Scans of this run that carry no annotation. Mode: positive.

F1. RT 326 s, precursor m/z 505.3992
505.4005 : 100 / 59.0627 : 50 / 470.3694 : 4 / 422.2397 : 4 / 115.0890 : 3

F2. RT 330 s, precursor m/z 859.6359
413.2661 : 100 / 469.3287 : 69 / 59.0629 : 8 / 623.4987 : 5 / 826.5242 : 5 / 752.5229 : 4 / 799.5079 : 4 / 625.4785 : 4 / 750.5482 : 3

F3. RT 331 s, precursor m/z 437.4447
437.4454 : 100 / 88.1130 : 97 / 392.2904 : 93 / 149.0218 : 52 / 420.3831 : 31 / 150.0266 : 29 / 168.0405 : 15 / 350.3416 : 10 / 167.0333 : 9 / 280.1652 : 9 / 420.3161 : 8 / 419.3762 : 8 / 385.3066 : 7 / 279.1545 : 6 / 391.2986 : 5 / 336.1959 : 5 / 121.0423 : 4 / 196.1376 : 4 / 71.0860 : 3 / 59.0624 : 3

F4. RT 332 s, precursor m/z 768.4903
768.4908 : 100 / 184.0721 : 30 / 709.4266 : 8 / 709.3978 : 8 / 709.4453 : 3 / 715.6064 : 2 / 585.4027 : 1 / 88.1144 : 1 / 709.4842 : 1

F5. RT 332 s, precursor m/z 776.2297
776.2323 : 100 / 355.0688 : 28 / 371.1014 : 26 / 741.1827 : 19 / 445.1198 : 17 / 429.0845 : 15 / 281.0489 : 13 / 341.0153 : 9 / 503.1136 : 8 / 717.4364 : 7 / 519.1329 : 5 / 297.0799 : 5 / 593.4573 : 5 / 223.0633 : 5 / 593.4336 : 5 / 741.5421 : 4 / 752.5092 : 4 / 389.1091 : 4 / 503.0936 : 4 / 267.0016 : 4 / 716.4656 : 4 / 717.5015 : 3 / 415.0349 : 2 / 391.2683 : 2 / 184.0718 : 2 / 731.5556 : 2 / 717.4787 : 2 / 391.2911 : 1 / 682.4478 : 1 / 569.4392 : 1 / 340.9976 : 1 / 73.0482 : 1 / 429.1055 : 1

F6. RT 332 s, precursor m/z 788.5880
730.5377 : 100 / 184.0722 : 23 / 599.4939 : 14 / 599.5176 : 3

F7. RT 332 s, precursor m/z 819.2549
819.2560 : 100 / 429.2381 : 51 / 689.4082 : 32 / 802.5203 : 31 / 732.5425 : 27 / 219.1740 : 19 / 760.4393 : 16 / 690.4094 : 15 / 731.5317 : 13 / 179.1080 : 12 / 757.5244 : 12 / 180.1105 : 9 / 220.1744 : 8 / 59.0634 : 8 / 802.4964 : 5 / 788.0071 : 5 / 759.4160 : 5 / 752.4931 : 5 / 732.5622 : 5 / 732.5905 : 5 / 618.3831 : 5 / 236.1702 : 3 / 221.1745 : 3 / 746.4519 : 3 / 730.5500 : 3 / 179.1231 : 3 / 416.1712 : 2

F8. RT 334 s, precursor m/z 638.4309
638.4293 : 100 / 621.3068 : 37 / 88.1134 : 31 / 509.1833 : 7 / 565.2452 : 6 / 453.1216 : 2 / 335.1768 : 2 / 279.1138 : 1 / 223.0517 : 1

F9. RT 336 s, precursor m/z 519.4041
385.3322 : 100 / 519.3987 : 27 / 413.2733 : 13 / 129.1018 : 4 / 227.1906 : 3

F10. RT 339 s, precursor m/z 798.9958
391.2788 : 100 / 149.0249 : 29 / 167.0375 : 7 / 279.1584 : 7 / 184.0663 : 5 / 408.3109 : 5

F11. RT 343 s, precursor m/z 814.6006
756.5499 : 100 / 814.5989 : 26 / 184.0733 : 11

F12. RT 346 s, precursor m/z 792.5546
792.5463 : 100 / 184.0722 : 18 / 705.5771 : 18 / 704.5735 : 4 / 703.5701 : 2 / 185.0756 : 1 / 339.2885 : 1 / 790.0193 : 1 / 756.5477 : 1

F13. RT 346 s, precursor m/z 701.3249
184.0724 : 100 / 684.4728 : 25 / 86.0996 : 6

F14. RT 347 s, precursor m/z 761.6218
703.5745 : 100 / 184.0737 : 24 / 761.6272 : 19

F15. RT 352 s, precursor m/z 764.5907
706.5347 : 100 / 184.0723 : 17

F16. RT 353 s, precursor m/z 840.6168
782.5657 : 100 / 840.6143 : 33 / 184.0727 : 10

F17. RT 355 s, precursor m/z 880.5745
603.5327 : 100 / 880.5812 : 29 / 863.5599 : 17

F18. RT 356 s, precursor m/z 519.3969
385.3306 : 100 / 519.4006 : 10 / 129.1077 : 3

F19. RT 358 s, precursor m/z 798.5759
391.2844 : 100 / 149.0234 : 22 / 738.5544 : 18 / 279.1572 : 8 / 739.4777 : 8 / 167.0318 : 8 / 184.0734 : 8 / 408.3084 : 4 / 740.5475 : 3 / 613.5225 : 3

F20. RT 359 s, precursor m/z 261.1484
98.9756 : 100 / 99.9785 : 49 / 141.0349 : 48 / 140.0014 : 43 / 158.9996 : 41 / 141.0059 : 25 / 160.0372 : 22 / 159.9914 : 16 / 201.0301 : 9 / 178.1025 : 8 / 177.0718 : 8 / 200.0618 : 4

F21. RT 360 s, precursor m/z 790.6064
732.5510 : 100 / 369.3501 : 25 / 184.0724 : 14 / 404.3874 : 9 / 649.5120 : 4

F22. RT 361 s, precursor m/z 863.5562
603.5302 : 100 / 863.5544 : 18 / 846.5513 : 9 / 845.6287 : 7 / 807.5619 : 6 / 521.5120 : 5 / 184.0735 : 3

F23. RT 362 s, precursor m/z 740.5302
599.5002 : 100 / 184.0733 : 22 / 681.4991 : 6

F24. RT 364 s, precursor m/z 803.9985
745.4773 : 100 / 621.4846 : 99 / 783.5708 : 97 / 782.5652 : 65 / 184.0733 : 62 / 784.5740 : 50 / 413.2712 : 14 / 599.5022 : 12 / 414.2699 : 7 / 780.5472 : 6 / 185.0782 : 5 / 758.5717 : 5 / 146.9820 : 4 / 758.5409 : 4 / 739.5640 : 3

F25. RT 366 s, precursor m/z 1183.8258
1183.8239 : 100 / 804.5495 : 84 / 805.5460 : 28 / 780.5526 : 26 / 782.5684 : 22 / 781.5485 : 16 / 717.5891 : 9 / 745.4684 : 9 / 621.4894 : 7 / 718.5896 : 6 / 783.5598 : 5 / 806.5590 : 5 / 719.6068 : 5 / 758.5736 : 4 / 722.4799 : 3 / 597.4965 : 3 / 184.0746 : 3 / 780.5112 : 3

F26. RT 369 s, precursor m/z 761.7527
184.0732 : 100 / 185.0761 : 53 / 186.0777 : 42 / 187.0804 : 6 / 759.1439 : 6 / 125.0001 : 4

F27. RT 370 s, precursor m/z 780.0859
759.5677 : 100 / 721.4717 : 77 / 758.5633 : 67 / 760.5688 : 60 / 597.4830 : 58 / 184.0723 : 55 / 575.5016 : 14 / 185.0754 : 7 / 146.9814 : 5

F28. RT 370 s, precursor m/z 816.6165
758.5660 : 100 / 816.6132 : 24 / 184.0728 : 14

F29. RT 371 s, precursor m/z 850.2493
850.2486 : 100 / 355.0692 : 39 / 371.0977 : 24 / 815.1945 : 13 / 281.0540 : 12 / 341.0130 : 10 / 445.1100 : 10 / 429.0807 : 8 / 503.0978 : 8 / 445.1269 : 7 / 429.0985 : 7 / 792.5690 : 6 / 297.0806 : 5 / 184.0726 : 5 / 415.0379 : 5 / 223.0572 : 4 / 778.5411 : 3 / 266.9910 : 3 / 763.5801 : 3 / 815.2357 : 3 / 651.5372 : 2 / 770.5555 : 2 / 519.1268 : 1

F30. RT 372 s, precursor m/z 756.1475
184.0726 : 100 / 185.0757 : 9 / 753.5780 : 9 / 754.5491 : 6

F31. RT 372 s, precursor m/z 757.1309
184.0709 : 100 / 733.5599 : 37 / 125.0040 : 8 / 185.0760 : 6 / 575.5001 : 4

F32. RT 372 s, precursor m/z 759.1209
184.0727 : 100 / 185.0753 : 10 / 125.0002 : 6

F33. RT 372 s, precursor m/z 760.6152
184.0726 : 100 / 185.0757 : 57 / 186.0775 : 30 / 758.1474 : 10 / 125.0000 : 6

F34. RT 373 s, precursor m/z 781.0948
722.4759 : 100 / 759.5718 : 96 / 598.4891 : 65 / 758.5685 : 57 / 184.0735 : 51 / 721.4765 : 50 / 760.5757 : 48 / 597.4822 : 45 / 576.5005 : 14 / 575.4989 : 10 / 146.9810 : 10 / 185.0765 : 5

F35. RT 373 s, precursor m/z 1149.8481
758.5652 : 100 / 759.5693 : 92 / 1149.8350 : 48 / 781.5509 : 34 / 782.5579 : 31 / 780.5466 : 28 / 760.5647 : 16 / 784.5723 : 10 / 783.5717 : 10 / 184.0729 : 10 / 721.4547 : 4 / 761.5825 : 3 / 806.5647 : 3

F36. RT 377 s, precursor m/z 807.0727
747.4913 : 100 / 623.5002 : 89 / 748.4922 : 83 / 807.0657 : 55 / 624.5025 : 54 / 184.0728 : 33 / 601.5164 : 22 / 784.5857 : 13 / 146.9822 : 12 / 602.5259 : 11 / 786.5952 : 9 / 787.5923 : 4 / 465.2321 : 4

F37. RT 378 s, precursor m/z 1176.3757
784.5812 : 100 / 785.5890 : 14 / 806.5649 : 9 / 184.0712 : 5 / 809.5826 : 4 / 786.5870 : 3

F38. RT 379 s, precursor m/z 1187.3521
806.5616 : 100 / 1187.3572 : 67 / 784.5807 : 66 / 807.5667 : 14 / 785.5829 : 11 / 747.4867 : 5 / 184.0729 : 5 / 808.5736 : 5

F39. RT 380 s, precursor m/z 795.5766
784.5831 : 100 / 795.5786 : 51 / 184.0731 : 18 / 747.4891 : 16 / 623.5009 : 11 / 785.5838 : 8 / 786.5865 : 3

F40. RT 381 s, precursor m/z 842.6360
784.5813 : 100 / 842.6340 : 21 / 184.0730 : 10

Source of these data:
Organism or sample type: Homo sapiens
Method: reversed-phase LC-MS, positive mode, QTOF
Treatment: rest
Clinical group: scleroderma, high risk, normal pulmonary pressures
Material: plasma
Project: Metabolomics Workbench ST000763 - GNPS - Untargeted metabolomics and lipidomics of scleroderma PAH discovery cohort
